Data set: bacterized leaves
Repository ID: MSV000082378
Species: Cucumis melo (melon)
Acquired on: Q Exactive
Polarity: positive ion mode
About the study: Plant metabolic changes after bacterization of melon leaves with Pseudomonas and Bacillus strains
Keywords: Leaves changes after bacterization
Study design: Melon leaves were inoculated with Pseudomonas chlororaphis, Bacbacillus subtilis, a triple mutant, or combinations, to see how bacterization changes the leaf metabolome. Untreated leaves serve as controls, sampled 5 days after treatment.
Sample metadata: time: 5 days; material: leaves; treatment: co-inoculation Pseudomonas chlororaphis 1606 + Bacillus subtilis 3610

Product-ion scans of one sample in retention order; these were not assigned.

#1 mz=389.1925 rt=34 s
| MZ | Abundance |
| :--- | :--- |
| 121.029 | 683 |
| 165.055 | 206 |
| 182.081 | 999 |

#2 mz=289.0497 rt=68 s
| MZ | Abundance |
| :--- | :--- |
| 174.023 | 88 |
| 192.034 | 111 |
| 215.049 | 85 |
| 217.066 | 63 |
| 243.045 | 61 |
| 261.055 | 999 |
| 279.065 | 336 |

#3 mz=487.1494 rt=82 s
| MZ | Abundance |
| :--- | :--- |
| 98.976 | 41 |
| 219.018 | 103 |
| 237.029 | 82 |
| 261.080 | 42 |
| 279.091 | 282 |
| 297.101 | 213 |
| 321.102 | 120 |
| 441.144 | 999 |
| 487.148 | 93 |

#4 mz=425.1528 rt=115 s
| MZ | Abundance |
| :--- | :--- |
| 85.879 | 195 |
| 263.090 | 999 |

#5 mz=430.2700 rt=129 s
| MZ | Abundance |
| :--- | :--- |
| 117.091 | 565 |
| 175.133 | 119 |
| 251.185 | 999 |

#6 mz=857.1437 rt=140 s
| MZ | Abundance |
| :--- | :--- |
| 385.024 | 569 |
| 397.024 | 60 |
| 403.034 | 999 |
| 409.023 | 230 |
| 415.034 | 148 |
| 421.044 | 63 |
| 427.033 | 189 |
| 505.068 | 54 |
| 709.104 | 105 |
| 811.137 | 233 |

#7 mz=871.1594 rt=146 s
| MZ | Abundance |
| :--- | :--- |
| 246.219 | 59 |
| 319.848 | 52 |
| 385.022 | 486 |
| 403.035 | 999 |
| 409.022 | 180 |
| 415.032 | 108 |
| 421.044 | 91 |
| 427.034 | 126 |
| 723.132 | 75 |
| 825.157 | 257 |

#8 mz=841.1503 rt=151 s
| MZ | Abundance |
| :--- | :--- |
| 351.019 | 100 |
| 369.028 | 616 |
| 387.039 | 999 |
| 393.029 | 330 |
| 399.040 | 225 |
| 405.048 | 108 |
| 411.038 | 225 |
| 471.062 | 98 |
| 693.112 | 126 |
| 795.148 | 233 |

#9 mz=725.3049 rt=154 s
| MZ | Abundance |
| :--- | :--- |
| 152.071 | 208 |
| 166.087 | 162 |
| 172.040 | 123 |
| 182.081 | 297 |
| 194.081 | 999 |
| 204.066 | 964 |
| 212.092 | 983 |
| 301.118 | 111 |
| 325.119 | 119 |
| 357.146 | 118 |

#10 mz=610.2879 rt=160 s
| MZ | Abundance |
| :--- | :--- |
| 163.039 | 999 |
| 325.092 | 86 |
| 346.092 | 97 |
| 347.102 | 83 |
| 390.083 | 150 |
| 391.090 | 139 |
| 421.102 | 213 |
| 422.111 | 156 |
| 423.115 | 135 |
| 578.176 | 255 |

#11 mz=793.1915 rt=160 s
| MZ | Abundance |
| :--- | :--- |
| 177.055 | 114 |
| 234.075 | 193 |
| 305.042 | 92 |
| 365.064 | 42 |
| 379.103 | 30 |
| 419.076 | 32 |
| 437.086 | 441 |
| 455.095 | 177 |
| 673.152 | 123 |
| 793.195 | 999 |

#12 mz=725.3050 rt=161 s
| MZ | Abundance |
| :--- | :--- |
| 152.071 | 201 |
| 166.087 | 171 |
| 172.040 | 134 |
| 182.082 | 406 |
| 194.082 | 903 |
| 204.066 | 999 |
| 212.092 | 850 |
| 301.118 | 169 |
| 319.129 | 121 |
| 325.119 | 136 |

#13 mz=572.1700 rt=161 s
| MZ | Abundance |
| :--- | :--- |
| 136.076 | 72 |
| 259.111 | 42 |
| 281.092 | 45 |
| 311.102 | 102 |
| 339.100 | 63 |
| 480.178 | 59 |
| 508.175 | 376 |
| 512.209 | 51 |
| 540.197 | 44 |
| 572.175 | 999 |

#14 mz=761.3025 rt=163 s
| MZ | Abundance |
| :--- | :--- |
| 148.038 | 81 |
| 179.055 | 999 |
| 180.063 | 104 |
| 248.090 | 682 |
| 380.136 | 185 |
| 405.165 | 129 |
| 761.299 | 193 |

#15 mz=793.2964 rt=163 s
| MZ | Abundance |
| :--- | :--- |
| 179.055 | 209 |
| 180.061 | 61 |
| 208.058 | 58 |
| 234.074 | 999 |
| 248.089 | 45 |
| 394.116 | 50 |
| 761.266 | 112 |
| 793.300 | 62 |

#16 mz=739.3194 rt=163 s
| MZ | Abundance |
| :--- | :--- |
| 182.082 | 235 |
| 194.082 | 79 |
| 204.067 | 269 |
| 212.093 | 44 |
| 226.108 | 999 |
| 333.145 | 155 |
| 341.113 | 64 |
| 373.140 | 84 |
| 513.810 | 45 |
| 733.947 | 44 |

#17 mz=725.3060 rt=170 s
| MZ | Abundance |
| :--- | :--- |
| 138.091 | 264 |
| 166.087 | 237 |
| 311.103 | 83 |
| 339.099 | 453 |
| 357.109 | 131 |
| 371.124 | 999 |
| 399.155 | 336 |
| 504.179 | 76 |
| 528.198 | 74 |
| 536.203 | 595 |

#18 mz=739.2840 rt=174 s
| MZ | Abundance |
| :--- | :--- |
| 182.082 | 104 |
| 295.108 | 125 |
| 341.116 | 163 |
| 368.101 | 661 |
| 369.109 | 820 |
| 399.120 | 999 |
| 400.127 | 570 |
| 401.134 | 150 |
| 534.189 | 276 |
| 566.216 | 203 |

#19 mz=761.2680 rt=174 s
| MZ | Abundance |
| :--- | :--- |
| 179.056 | 244 |
| 248.090 | 123 |
| 332.078 | 209 |
| 346.093 | 219 |
| 347.103 | 116 |
| 390.084 | 521 |
| 391.090 | 667 |
| 422.110 | 464 |
| 423.118 | 526 |
| 578.176 | 999 |

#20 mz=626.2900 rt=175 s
| MZ | Abundance |
| :--- | :--- |
| 119.049 | 54 |
| 147.044 | 75 |
| 175.040 | 320 |
| 177.055 | 205 |
| 178.059 | 84 |
| 207.066 | 999 |

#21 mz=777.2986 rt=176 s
| MZ | Abundance |
| :--- | :--- |
| 159.042 | 69 |
| 329.086 | 43 |
| 332.075 | 230 |
| 347.100 | 261 |
| 369.103 | 45 |
| 391.091 | 999 |
| 423.116 | 423 |
| 588.197 | 200 |
| 745.266 | 49 |
| 777.301 | 561 |

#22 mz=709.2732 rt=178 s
| MZ | Abundance |
| :--- | :--- |
| 204.066 | 706 |
| 311.103 | 164 |
| 318.121 | 61 |
| 325.120 | 69 |
| 339.098 | 999 |
| 339.137 | 61 |
| 357.107 | 117 |
| 371.125 | 148 |
| 495.164 | 125 |
| 520.206 | 135 |

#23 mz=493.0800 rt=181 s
| MZ | Abundance |
| :--- | :--- |
| 160.998 | 52 |
| 179.008 | 124 |
| 196.975 | 120 |
| 243.084 | 110 |
| 255.016 | 392 |
| 261.095 | 84 |
| 272.982 | 190 |
| 341.062 | 47 |
| 417.070 | 301 |
| 493.078 | 999 |

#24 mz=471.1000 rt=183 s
| MZ | Abundance |
| :--- | :--- |
| 98.984 | 999 |
| 163.039 | 199 |
| 174.993 | 357 |
| 251.001 | 171 |

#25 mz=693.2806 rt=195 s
| MZ | Abundance |
| :--- | :--- |
| 136.076 | 153 |
| 218.082 | 626 |
| 236.092 | 179 |
| 250.108 | 999 |
| 287.103 | 420 |
| 305.113 | 527 |
| 339.135 | 368 |
| 357.146 | 177 |
| 504.177 | 247 |
| 536.201 | 198 |

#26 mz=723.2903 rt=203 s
| MZ | Abundance |
| :--- | :--- |
| 248.092 | 77 |
| 280.118 | 78 |
| 301.118 | 44 |
| 306.097 | 131 |
| 502.159 | 54 |
| 534.188 | 267 |
| 566.214 | 999 |

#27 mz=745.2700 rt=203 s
| MZ | Abundance |
| :--- | :--- |
| 178.008 | 63 |
| 302.100 | 109 |
| 314.064 | 277 |
| 329.087 | 108 |
| 542.154 | 114 |
| 574.180 | 999 |
| 588.195 | 346 |
| 589.204 | 213 |
| 656.200 | 67 |
| 745.276 | 441 |

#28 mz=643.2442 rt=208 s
| MZ | Abundance |
| :--- | :--- |
| 138.055 | 181 |
| 162.055 | 374 |
| 257.129 | 256 |
| 272.116 | 592 |
| 285.123 | 999 |
| 303.134 | 947 |
| 339.098 | 370 |
| 385.104 | 143 |
| 438.202 | 182 |
| 599.250 | 760 |

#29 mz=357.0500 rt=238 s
| MZ | Abundance |
| :--- | :--- |
| 90.977 | 90 |
| 91.058 | 999 |
| 220.935 | 68 |
| 324.987 | 133 |
| 342.998 | 268 |

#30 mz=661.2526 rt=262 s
| MZ | Abundance |
| :--- | :--- |
| 472.176 | 131 |
| 559.220 | 396 |
| 587.218 | 94 |
| 619.241 | 999 |
| 661.252 | 445 |

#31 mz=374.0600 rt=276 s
| MZ | Abundance |
| :--- | :--- |
| 98.984 | 999 |
| 174.993 | 250 |
| 176.990 | 132 |
| 251.000 | 74 |
| 252.997 | 147 |
| 329.006 | 68 |

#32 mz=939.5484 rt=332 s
| MZ | Abundance |
| :--- | :--- |
| 497.182 | 187 |
| 556.196 | 999 |
| 569.207 | 80 |
| 629.226 | 785 |
| 661.251 | 61 |

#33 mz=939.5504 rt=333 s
| MZ | Abundance |
| :--- | :--- |
| 497.184 | 181 |
| 524.168 | 40 |
| 556.196 | 999 |
| 569.205 | 72 |
| 629.225 | 669 |
| 661.250 | 49 |

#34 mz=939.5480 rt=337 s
| MZ | Abundance |
| :--- | :--- |
| 497.182 | 198 |
| 556.196 | 999 |
| 569.200 | 88 |
| 629.225 | 779 |
| 661.252 | 66 |

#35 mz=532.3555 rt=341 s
| MZ | Abundance |
| :--- | :--- |
| 263.046 | 187 |
| 319.110 | 490 |
| 375.172 | 999 |
| 431.234 | 513 |
| 487.297 | 328 |
| 532.353 | 201 |

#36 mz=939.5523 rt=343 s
| MZ | Abundance |
| :--- | :--- |
| 399.086 | 41 |
| 497.183 | 182 |
| 556.197 | 999 |
| 569.210 | 102 |
| 593.176 | 49 |
| 629.225 | 648 |
| 646.968 | 45 |
| 661.249 | 40 |

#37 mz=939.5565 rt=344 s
| MZ | Abundance |
| :--- | :--- |
| 497.182 | 171 |
| 556.196 | 999 |
| 629.226 | 715 |

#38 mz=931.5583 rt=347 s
| MZ | Abundance |
| :--- | :--- |
| 493.224 | 64 |
| 537.249 | 44 |
| 551.227 | 58 |
| 565.245 | 999 |
| 566.254 | 350 |
| 593.239 | 144 |
| 603.771 | 41 |
| 621.234 | 115 |
| 653.260 | 386 |

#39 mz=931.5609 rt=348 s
| MZ | Abundance |
| :--- | :--- |
| 340.010 | 43 |
| 517.876 | 44 |
| 556.761 | 53 |
| 565.246 | 999 |
| 566.257 | 351 |
| 593.238 | 82 |
| 599.552 | 46 |
| 621.232 | 63 |
| 653.261 | 522 |

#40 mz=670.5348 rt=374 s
| MZ | Abundance |
| :--- | :--- |
| 119.086 | 999 |
| 137.060 | 174 |
| 249.185 | 45 |
| 277.179 | 220 |
| 295.191 | 81 |
| 313.274 | 170 |
| 351.218 | 92 |
| 589.446 | 249 |

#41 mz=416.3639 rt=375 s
| MZ | Abundance |
| :--- | :--- |
| 150.068 | 175 |
| 151.076 | 999 |
| 152.079 | 133 |
| 177.091 | 83 |
| 178.094 | 43 |
| 191.107 | 255 |
| 192.110 | 48 |
| 416.365 | 601 |

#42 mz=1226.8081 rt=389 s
| MZ | Abundance |
| :--- | :--- |
| 153.055 | 58 |
| 163.112 | 56 |
| 181.050 | 151 |
| 191.107 | 54 |
| 209.118 | 499 |
| 219.102 | 68 |
| 219.175 | 263 |
| 237.112 | 999 |
| 293.175 | 360 |

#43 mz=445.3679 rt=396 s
| MZ | Abundance |
| :--- | :--- |
| 81.070 | 311 |
| 83.086 | 421 |
| 95.086 | 411 |
| 97.101 | 379 |
| 109.101 | 305 |
| 139.076 | 549 |
| 165.091 | 999 |
| 203.106 | 320 |
| 427.356 | 331 |
| 445.363 | 555 |

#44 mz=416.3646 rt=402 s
| MZ | Abundance |
| :--- | :--- |
| 150.068 | 204 |
| 151.076 | 999 |
| 152.082 | 101 |
| 164.083 | 43 |
| 177.091 | 71 |
| 191.107 | 288 |
| 416.365 | 695 |

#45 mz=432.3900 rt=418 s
| MZ | Abundance |
| :--- | :--- |
| 164.083 | 190 |
| 165.091 | 413 |
| 166.095 | 474 |
| 167.097 | 232 |
| 206.126 | 65 |
| 207.129 | 24 |
| 432.388 | 999 |

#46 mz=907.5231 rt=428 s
| MZ | Abundance |
| :--- | :--- |
| 441.192 | 42 |
| 495.167 | 126 |
| 496.171 | 121 |
| 541.210 | 127 |
| 569.204 | 999 |
| 597.199 | 134 |
| 628.219 | 134 |
| 629.223 | 282 |

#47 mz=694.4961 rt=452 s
| MZ | Abundance |
| :--- | :--- |
| 327.079 | 100 |
| 383.142 | 240 |
| 439.204 | 585 |
| 495.266 | 999 |
| 551.328 | 484 |
| 607.391 | 500 |
| 663.455 | 375 |

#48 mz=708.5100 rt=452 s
| MZ | Abundance |
| :--- | :--- |
| 134.982 | 56 |
| 327.078 | 113 |
| 383.141 | 261 |
| 439.204 | 501 |
| 495.266 | 999 |
| 551.328 | 488 |
| 596.474 | 54 |
| 607.391 | 456 |
| 663.455 | 293 |

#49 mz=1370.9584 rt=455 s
| MZ | Abundance |
| :--- | :--- |
| 230.772 | 43 |
| 327.078 | 61 |
| 383.142 | 248 |
| 439.204 | 513 |
| 495.265 | 999 |
| 551.328 | 449 |
| 607.395 | 537 |
| 663.453 | 862 |

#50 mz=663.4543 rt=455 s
| MZ | Abundance |
| :--- | :--- |
| 327.078 | 304 |
| 383.141 | 461 |
| 439.204 | 656 |
| 495.266 | 999 |
| 551.329 | 434 |
| 607.392 | 233 |
| 663.454 | 44 |
